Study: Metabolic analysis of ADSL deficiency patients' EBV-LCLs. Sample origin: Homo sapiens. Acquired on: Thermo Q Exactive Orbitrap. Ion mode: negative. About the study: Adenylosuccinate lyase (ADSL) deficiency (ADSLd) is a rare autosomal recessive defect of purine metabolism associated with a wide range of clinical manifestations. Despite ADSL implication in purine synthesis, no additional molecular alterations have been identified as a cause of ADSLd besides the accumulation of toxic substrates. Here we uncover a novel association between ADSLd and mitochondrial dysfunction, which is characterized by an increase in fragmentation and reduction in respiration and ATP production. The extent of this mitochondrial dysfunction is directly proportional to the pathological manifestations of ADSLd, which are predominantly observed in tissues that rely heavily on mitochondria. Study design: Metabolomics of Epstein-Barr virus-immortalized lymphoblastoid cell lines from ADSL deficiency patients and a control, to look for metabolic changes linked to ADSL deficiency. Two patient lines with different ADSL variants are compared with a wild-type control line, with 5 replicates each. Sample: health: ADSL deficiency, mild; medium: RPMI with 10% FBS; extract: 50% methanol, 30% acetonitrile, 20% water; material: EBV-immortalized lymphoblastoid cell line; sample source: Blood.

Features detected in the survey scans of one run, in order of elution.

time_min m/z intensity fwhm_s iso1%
1.66 229.072 2.7e5 11 -
1.66 310.130 2.3e5 8 -
1.66 158.082 2.3e5 5 -
1.66 142.051 2.3e5 24 -
1.66 242.104 2.1e5 23 -
1.66 215.056 2.0e5 21 -
1.66 217.072 1.9e5 10 -
1.66 185.046 1.9e5 18 -
1.66 189.077 1.7e5 19 -
1.66 296.114 1.7e5 5 -
1.66 311.114 1.5e5 9 -
1.66 240.124 1.5e5 10 -
1.66 240.088 1.4e5 15 -
1.66 313.130 1.3e5 19 -
1.66 219.088 1.3e5 10 -
1.66 271.083 1.0e5 15 -
1.66 186.077 9.9e4 15 -
1.66 155.035 9.1e4 8 -
1.66 327.109 9.1e4 10 -
1.66 198.077 9.1e4 11 -
1.66 245.067 8.7e4 13 -
1.66 315.109 8.3e4 15 -
1.66 149.061 8.2e4 29 -
1.66 123.045 7.0e4 26 -
1.66 257.067 6.1e4 11 -
1.68 143.916 5.4e5 27 -
1.68 176.039 4.7e5 6 -
1.68 244.119 3.2e5 14 -
1.68 247.082 2.6e5 8 -
1.68 175.061 2.5e5 19 -
1.68 99.926 1.7e5 27 -
1.68 207.087 1.4e5 13 -
1.68 203.056 1.2e5 18 -
1.68 205.072 9.5e4 20 -
1.68 172.062 7.9e4 21 -
1.68 144.916 7.6e4 24 -
1.68 147.066 6.0e4 18 -
1.70 90.971 6.2e5 23 -
1.70 161.046 2.8e5 26 -
1.70 303.233 1.2e5 48 -
1.70 220.083 1.0e5 23 -
1.70 282.098 8.9e4 9 -
1.70 216.088 6.5e4 13 -
1.70 172.024 5.4e4 15 -
1.73 165.019 6.1e5 51 11
1.73 140.072 5.4e5 21 -
1.73 147.030 4.2e5 19 -
1.73 184.061 3.5e5 25 -
1.73 193.072 3.3e5 19 -
1.73 123.057 1.2e5 16 -
1.73 189.040 8.5e4 24 -
1.73 191.083 8.5e4 5 -
1.73 192.103 4.9e4 10 -
1.73 397.251 4.9e4 20 -
1.75 164.035 3.0e5 29 -
1.75 176.817 1.2e5 19 -
1.75 281.099 1.1e5 6 -
1.77 125.900 3.3e5 5 -
1.77 94.993 1.1e5 15 -
1.77 134.865 1.0e5 42 -
1.79 128.072 4.8e4 21 -
1.81 192.034 7.9e4 6 -
1.81 146.046 7.1e4 23 -
1.81 203.834 6.2e4 9 -
1.83 105.936 3.8e5 28 -
1.83 125.900 3.1e5 6 -
1.83 127.897 1.3e5 44 -
1.83 144.067 8.9e4 26 -
1.83 196.867 8.9e4 14 -
1.83 194.869 8.6e4 21 -
1.83 136.863 7.0e4 9 -
1.83 222.765 6.3e4 13 -
1.83 92.996 6.2e4 20 -
1.83 205.832 5.7e4 11 -
1.83 214.833 5.1e4 13 -
1.85 156.943 1.3e5 29 -
1.85 118.051 1.2e5 29 -
1.85 222.915 7.1e4 15 -
1.85 114.902 6.5e4 25 -
1.87 159.030 6.8e4 16 -
1.87 134.961 6.0e4 15 -
1.87 769.559 5.1e4 10 -
1.89 171.848 9.2e4 33 -
1.89 140.986 5.0e4 10 -
1.89 131.013 5.0e4 19 -
1.91 75.002 1.0e5 4 -
1.91 179.056 9.1e4 36 -
1.91 190.072 8.5e4 21 -
1.91 313.079 6.4e4 26 -
1.91 141.924 5.9e4 16 -
1.94 219.142 7.1e4 21 -
1.94 103.015 6.1e4 16 -
1.94 290.988 5.4e4 21 -
1.94 556.326 5.4e4 15 -
1.94 436.284 5.1e4 12 -
1.94 163.076 4.9e4 15 -
1.94 167.038 4.8e4 21 -
1.96 99.082 5.3e4 27 -
1.98 242.176 1.8e5 12 -
1.98 166.040 7.2e4 35 -
